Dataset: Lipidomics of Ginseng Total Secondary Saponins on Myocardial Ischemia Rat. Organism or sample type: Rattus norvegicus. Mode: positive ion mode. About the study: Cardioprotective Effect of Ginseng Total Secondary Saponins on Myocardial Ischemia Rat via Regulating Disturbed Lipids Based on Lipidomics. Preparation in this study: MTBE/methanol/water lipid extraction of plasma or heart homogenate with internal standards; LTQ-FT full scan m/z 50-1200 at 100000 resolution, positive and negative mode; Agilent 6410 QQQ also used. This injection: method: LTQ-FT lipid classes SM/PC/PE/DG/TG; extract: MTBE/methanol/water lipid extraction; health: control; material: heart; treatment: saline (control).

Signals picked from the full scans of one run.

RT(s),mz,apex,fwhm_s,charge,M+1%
477,490.293,4.2e4,5,-,-
477,449.266,3.7e4,5,-,-
477,679.511,2.0e4,15,1,53
478,968.600,1.1e4,6,-,-
479,504.309,4.0e4,7,-,-
479,944.598,2.1e4,6,1,63
479,485.287,2.0e4,5,-,-
482,518.322,9.7e4,10,-,-
482,496.327,4.6e4,6,-,-
483,991.671,1.6e5,7,1,53
483,496.352,1.9e4,6,-,-
483,496.316,1.2e4,7,-,-
483,496.405,8.1e3,11,-,-
485,1023.640,3.0e4,10,-,-
486,496.340,1.7e6,10,1,26
486,1017.688,1.0e5,5,1,61
486,949.625,9.6e4,4,1,43
486,519.325,3.5e4,9,-,-
486,522.333,1.3e4,5,-,-
487,528.308,1.7e5,6,1,28
487,522.342,2.7e4,6,-,-
489,981.594,2.8e4,6,-,-
490,522.355,1.2e6,7,1,26
490,454.293,3.5e5,5,1,24
490,975.641,7.8e4,6,1,53
490,907.578,6.6e4,5,1,46
490,476.275,3.4e4,6,-,-
493,933.594,1.7e4,5,-,-
494,480.308,1.2e5,7,-,-
496,502.290,2.6e4,8,-,-
497,679.511,2.5e4,20,-,-
497,545.340,1.9e4,18,-,-
497,504.308,1.3e4,5,-,-
497,815.580,1.2e4,5,-,-
499,1001.658,9.7e3,14,-,-
500,572.371,8.8e4,7,1,31
500,544.337,6.4e4,8,-,-
502,946.615,1.9e4,5,-,-
502,968.597,1.0e4,5,-,-
503,442.293,4.8e4,6,-,-
